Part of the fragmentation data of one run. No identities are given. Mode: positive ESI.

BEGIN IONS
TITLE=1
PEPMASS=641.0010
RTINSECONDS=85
602.0255 100
641.0100 76
602.0739 38
332.9907 31
295.1948 30
548.3737 27
327.9838 25
568.9119 24
577.6185 24
622.0054 24
456.0084 23
604.2213 22
581.9810 18
517.9907 16
470.9025 14
601.9385 14
553.8356 13
593.8287 13
604.0396 12
301.7917 12
602.9709 11
420.1555 9
END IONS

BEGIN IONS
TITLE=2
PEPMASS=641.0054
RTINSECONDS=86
602.0159 100
539.9953 59
603.0378 57
370.9999 30
490.8032 29
345.9451 27
593.1348 25
314.9499 22
553.9365 22
602.2023 22
392.8595 21
215.1000 21
478.8054 18
576.0292 18
602.0652 18
258.0183 16
518.8761 15
464.0939 14
539.0331 14
625.4764 11
END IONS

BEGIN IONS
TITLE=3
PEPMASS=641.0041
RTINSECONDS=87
602.0621 100
602.0031 97
212.8374 45
518.9822 44
540.0411 43
535.8490 41
291.9236 38
337.2620 35
582.0190 35
274.9533 34
601.8931 34
436.7291 31
347.0207 29
521.9668 27
365.8707 22
579.1390 22
554.3157 19
582.9347 19
602.8740 19
END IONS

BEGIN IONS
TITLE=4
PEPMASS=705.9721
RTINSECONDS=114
644.0141 100
539.9623 23
645.0119 23
622.0287 19
517.9061 18
602.0154 16
158.9925 16
489.9024 15
506.7781 14
339.0250 13
685.9633 13
392.8049 13
619.9501 13
316.8782 13
600.6901 12
529.2628 12
644.9601 12
554.0168 11
603.0355 11
666.9774 11
623.0258 11
340.8490 10
521.9230 10
602.1549 10
582.0040 9
646.0072 9
342.9160 8
581.6362 7
END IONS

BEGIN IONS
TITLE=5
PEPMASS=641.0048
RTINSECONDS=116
602.0255 100
602.9957 36
634.0322 36
334.9241 26
346.8730 24
274.9389 20
447.2455 18
619.9956 18
538.0309 18
630.9703 18
560.9018 17
411.8139 15
556.0203 15
621.9795 15
456.0112 14
582.0289 13
484.7500 13
561.9667 10
524.8231 8
END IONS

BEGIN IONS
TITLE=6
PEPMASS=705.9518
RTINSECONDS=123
644.0227 100
645.0217 27
526.7333 15
384.0070 14
582.0416 14
572.8622 13
627.3303 13
445.1534 11
547.9782 11
555.0328 11
617.1037 11
524.8373 11
552.1373 11
538.0397 10
512.8256 10
138.0539 10
574.9514 9
517.9426 8
602.0188 8
622.0424 8
704.2501 8
450.0577 8
621.9901 8
628.5502 7
685.9914 7
378.8299 6
644.9335 6
565.9138 6
END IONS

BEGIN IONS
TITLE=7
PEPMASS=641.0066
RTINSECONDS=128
602.0240 100
174.0902 19
601.9170 19
603.0403 19
518.0045 19
574.6638 17
637.9938 16
338.8075 15
448.2232 14
599.9461 14
545.9288 13
620.2213 13
622.0386 12
350.9055 12
563.0257 11
268.9951 10
367.7068 8
518.7032 7
END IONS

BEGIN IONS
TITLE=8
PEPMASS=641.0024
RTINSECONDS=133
601.9874 100
602.0309 70
277.0844 37
538.0048 36
638.9423 33
371.1482 31
380.1848 31
301.1234 30
579.9510 30
599.0545 30
639.3539 30
384.8440 28
530.0513 28
399.1781 26
542.0259 24
565.6277 24
541.7340 22
427.7912 21
519.9992 21
455.0176 20
575.1599 20
626.0378 20
284.8981 19
426.7317 19
290.0930 19
497.7737 19
638.0003 19
477.9262 17
END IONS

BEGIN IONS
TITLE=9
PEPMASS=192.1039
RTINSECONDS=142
134.0682 100
106.0724 84
149.0855 66
149.0734 65
150.0951 65
95.0571 59
108.0988 51
150.0763 48
107.0705 45
181.0467 44
95.0963 43
116.9679 39
135.0478 39
120.0707 37
107.0642 30
150.0500 28
146.0669 24
108.0834 21
151.1047 14
END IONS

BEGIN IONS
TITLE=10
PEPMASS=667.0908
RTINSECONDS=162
622.0300 100
621.9257 17
623.0398 16
540.0054 6
END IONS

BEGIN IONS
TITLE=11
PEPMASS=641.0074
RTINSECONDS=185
602.0288 100
129.0938 48
622.3244 41
374.1688 41
268.1721 41
394.9663 41
346.0763 40
602.1017 40
618.7947 39
292.1241 38
269.0279 37
366.1619 37
464.0138 37
497.8671 36
355.0746 34
484.8522 32
393.0347 32
582.3198 32
441.3743 31
520.0080 31
288.1149 30
476.9911 30
477.9745 30
573.6960 30
581.2101 29
452.1631 28
494.1776 28
340.8833 28
END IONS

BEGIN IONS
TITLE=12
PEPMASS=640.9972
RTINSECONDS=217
602.0238 100
501.0762 32
423.6590 31
601.9427 29
341.0925 29
601.9780 24
420.8923 24
555.9680 24
127.0767 23
640.9907 22
336.7430 21
318.9539 20
500.1814 19
242.2649 17
291.8183 17
348.1282 17
444.0404 17
259.0774 16
393.9679 16
603.0135 16
425.1656 16
556.5673 15
597.3085 15
472.2834 15
558.2072 15
579.2986 15
341.2008 14
467.0280 14
END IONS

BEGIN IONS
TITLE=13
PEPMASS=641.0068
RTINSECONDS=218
213.0954 100
585.2448 98
529.3600 91
517.9734 89
229.1560 78
480.9848 74
624.9200 73
602.0038 71
603.0027 71
603.9991 70
451.0320 69
463.9465 68
414.9149 63
159.0740 62
298.1671 62
469.1975 61
525.0152 61
201.1201 59
371.1267 59
442.3036 59
497.0046 59
576.2330 58
339.0957 57
371.0578 57
419.4032 56
581.9415 56
562.1996 55
116.0465 55
END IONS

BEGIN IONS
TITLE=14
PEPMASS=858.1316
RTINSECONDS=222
644.0184 100
237.1049 48
227.1474 19
385.2525 17
169.1313 16
793.9172 15
347.9837 14
397.0509 14
216.1007 13
492.0835 13
636.3317 12
696.0063 12
373.1499 11
221.0497 11
444.0521 11
548.6470 11
615.1580 11
671.4088 11
371.1526 11
560.2415 10
548.7274 10
605.0132 10
513.1935 10
582.0746 9
608.8398 9
728.4557 9
505.9403 9
337.1082 9
END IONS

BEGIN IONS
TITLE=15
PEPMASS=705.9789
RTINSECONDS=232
644.0181 100
705.9795 44
582.0315 18
200.1438 18
240.0020 18
281.1317 17
603.3372 17
152.1157 16
482.0943 16
594.2797 16
329.1475 16
419.9477 16
405.2188 15
692.8139 15
169.1295 15
168.8608 15
398.9617 14
198.9664 14
213.0203 14
246.0957 13
410.2687 13
626.8776 13
602.0190 13
539.2109 13
664.3475 13
272.9389 13
644.2517 13
221.1562 12
END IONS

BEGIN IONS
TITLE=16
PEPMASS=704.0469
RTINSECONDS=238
644.0120 100
138.0562 24
602.0154 20
167.0665 20
385.2515 19
101.0652 18
622.2565 17
528.2113 17
256.1112 16
584.3500 16
408.1021 15
310.1354 15
393.0293 14
249.0681 14
663.3741 14
562.3450 13
449.9977 13
323.0878 13
469.1018 13
356.0760 13
556.0060 13
388.9351 12
553.9565 12
261.0806 12
602.8935 12
234.9295 12
646.1939 12
651.2177 11
END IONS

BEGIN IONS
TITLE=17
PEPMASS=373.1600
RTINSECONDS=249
373.1585 100
163.1143 69
181.1184 57
297.2077 26
125.0601 21
271.9413 21
279.9900 17
280.9761 14
95.0503 14
163.1401 13
183.1255 12
144.1014 12
320.1837 12
135.1309 11
290.9857 11
267.9434 10
182.1217 10
195.1797 10
227.0507 10
235.1321 10
270.9289 9
264.1734 9
334.9925 9
261.8263 8
269.9417 8
355.9579 8
316.2224 7
329.2097 7
END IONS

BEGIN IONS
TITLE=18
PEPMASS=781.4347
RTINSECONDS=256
207.1140 100
692.5364 96
335.1154 92
269.8878 91
377.1495 90
136.0754 87
218.0838 81
597.2576 81
172.1123 80
558.9779 80
411.0000 77
316.1789 75
487.0202 75
640.9533 75
303.1447 74
201.0867 72
549.2780 69
713.9531 69
349.1021 68
226.1194 67
563.9525 67
429.0245 66
326.1702 65
728.2603 65
551.2673 63
657.9619 61
722.3847 61
247.0880 61
END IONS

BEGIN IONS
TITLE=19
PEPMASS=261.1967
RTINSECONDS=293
261.1979 100
162.0797 39
259.1759 13
149.0630 12
243.9492 8
247.0510 8
175.0736 8
162.1936 7
162.1232 5
END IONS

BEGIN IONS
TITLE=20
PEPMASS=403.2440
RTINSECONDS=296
155.0346 100
157.1092 100
161.0556 75
310.1721 60
344.1794 60
245.9683 58
133.1016 57
148.9954 54
130.0774 53
354.2053 53
383.1908 52
121.0491 49
151.9810 47
229.0827 46
237.1201 46
283.2650 46
297.1206 46
203.1025 44
346.2650 40
280.7667 35
358.3885 35
285.1261 33
261.0481 33
303.1291 28
169.0155 22
END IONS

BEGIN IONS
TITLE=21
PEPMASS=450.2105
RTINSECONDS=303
450.2062 100
390.1774 35
270.1456 27
185.1316 22
291.0859 20
152.0447 18
197.0978 15
341.2335 15
193.1535 15
147.9986 14
322.0999 14
330.1670 14
217.1204 13
346.1813 13
435.3314 13
333.1253 12
150.1178 12
340.1804 12
219.0973 11
385.1975 10
401.2284 10
386.3017 10
348.1174 10
174.9056 10
203.0776 10
320.1662 10
391.1969 10
186.9327 9
END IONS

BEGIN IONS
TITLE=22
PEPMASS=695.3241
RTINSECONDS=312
695.3172 100
533.2777 25
536.2859 17
635.2629 17
275.1252 15
146.9824 13
535.3135 13
357.1627 13
353.1580 13
260.8740 12
330.0838 12
159.1185 11
171.1105 11
199.1458 11
394.1576 11
207.0950 10
347.1030 10
220.9654 10
168.8599 10
363.2067 10
318.0775 9
381.2899 9
275.0699 9
391.1137 9
205.1464 9
279.0449 9
319.2014 9
313.1628 9
END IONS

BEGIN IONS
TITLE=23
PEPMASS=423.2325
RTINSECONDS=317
423.2343 100
238.0882 15
289.1752 13
133.1036 12
153.0573 11
107.0452 10
103.0363 10
237.1138 10
376.1396 10
179.0415 10
163.0686 9
323.2642 9
167.0369 9
289.1414 8
344.0615 8
177.1017 8
184.0800 8
267.1365 8
229.0190 8
375.1532 8
421.2318 7
333.1332 7
421.1852 6
227.1780 6
337.1820 6
247.1023 5
350.1787 5
183.9966 5
END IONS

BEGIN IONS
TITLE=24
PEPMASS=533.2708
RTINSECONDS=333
533.2696 100
184.0701 25
107.0872 16
335.1530 15
303.2003 14
176.1463 14
474.2834 13
173.0823 12
413.0817 12
155.0084 12
371.1469 11
119.0267 10
185.0817 10
302.2178 10
134.1030 9
193.0000 9
443.2343 9
318.1450 9
300.1262 8
404.7775 8
205.0278 8
256.2587 8
121.0985 8
347.1568 8
526.0840 7
289.1180 7
153.0808 7
288.1738 7
END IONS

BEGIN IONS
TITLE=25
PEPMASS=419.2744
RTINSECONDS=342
419.2754 100
179.0700 21
229.0364 16
249.1777 13
127.0292 13
401.1925 13
233.1051 13
219.0946 12
175.0814 12
373.1960 12
417.2191 12
150.0637 12
305.1535 12
207.0796 11
230.0883 11
274.1046 11
242.1199 11
131.0850 11
319.1871 11
307.1471 10
265.1022 10
152.8873 10
341.1635 10
161.0606 9
167.0566 9
186.0529 9
189.0548 9
194.0842 9
END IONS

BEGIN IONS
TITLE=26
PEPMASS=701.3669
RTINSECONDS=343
701.3608 100
384.1911 30
340.1649 27
403.1939 20
209.0987 19
316.9128 18
623.3228 17
323.0425 16
194.0927 16
311.1306 16
479.0332 16
610.2734 15
315.8809 15
339.2043 15
698.2849 14
627.3202 14
456.3614 14
337.1720 13
369.1676 13
253.1036 13
327.1703 13
684.3611 13
442.1664 13
683.3307 13
686.3282 13
641.3529 13
183.0592 12
361.2255 12
END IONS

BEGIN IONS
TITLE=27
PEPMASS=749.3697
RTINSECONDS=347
749.3708 100
387.2429 15
383.2213 11
419.2732 7
587.3097 7
386.2341 6
385.2227 6
388.2480 5
413.2238 4
313.1480 4
383.1692 4
382.1969 3
436.7460 3
389.2580 3
123.0270 3
245.0697 3
245.1468 3
399.1956 3
165.0201 3
409.2091 3
345.2636 3
664.0440 3
689.3819 2
311.2552 2
536.1636 2
201.9885 2
302.1044 2
629.3271 2
END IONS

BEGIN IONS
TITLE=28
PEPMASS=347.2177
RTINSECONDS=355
347.2155 100
105.0674 43
189.1651 41
145.0982 37
95.0831 36
121.1025 33
161.1297 33
143.0838 31
159.1166 29
201.1662 26
133.0992 25
175.1115 24
135.1148 24
189.1251 24
185.1324 21
147.1151 21
131.0840 20
96.0793 20
135.0776 19
107.0472 18
107.0870 18
97.0565 18
134.1026 17
171.1207 17
109.0980 17
145.0661 17
329.2514 17
173.1346 16
END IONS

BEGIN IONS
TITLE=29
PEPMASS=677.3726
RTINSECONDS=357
677.3685 100
515.3151 14
516.3333 7
385.2320 6
347.1624 5
387.2528 4
149.0999 3
403.1899 3
602.0407 3
104.1059 3
339.1636 3
131.0851 3
362.2459 3
253.1212 3
517.3240 2
133.0992 2
191.0998 2
151.0394 2
319.1526 2
228.0588 2
428.1957 2
593.2847 2
167.0023 2
240.1315 2
331.7502 2
383.2211 2
459.2727 2
327.2298 2
END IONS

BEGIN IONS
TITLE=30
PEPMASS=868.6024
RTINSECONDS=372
504.3396 100
445.2676 52
505.3425 19
104.1063 17
446.2710 12
443.2637 4
END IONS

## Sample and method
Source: Oculina patagonica
MS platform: maXis
Setting: 28 °C
Material: coral tissue
Method: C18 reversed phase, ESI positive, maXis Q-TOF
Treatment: coral with the two vibrios in the same membrane
Dataset: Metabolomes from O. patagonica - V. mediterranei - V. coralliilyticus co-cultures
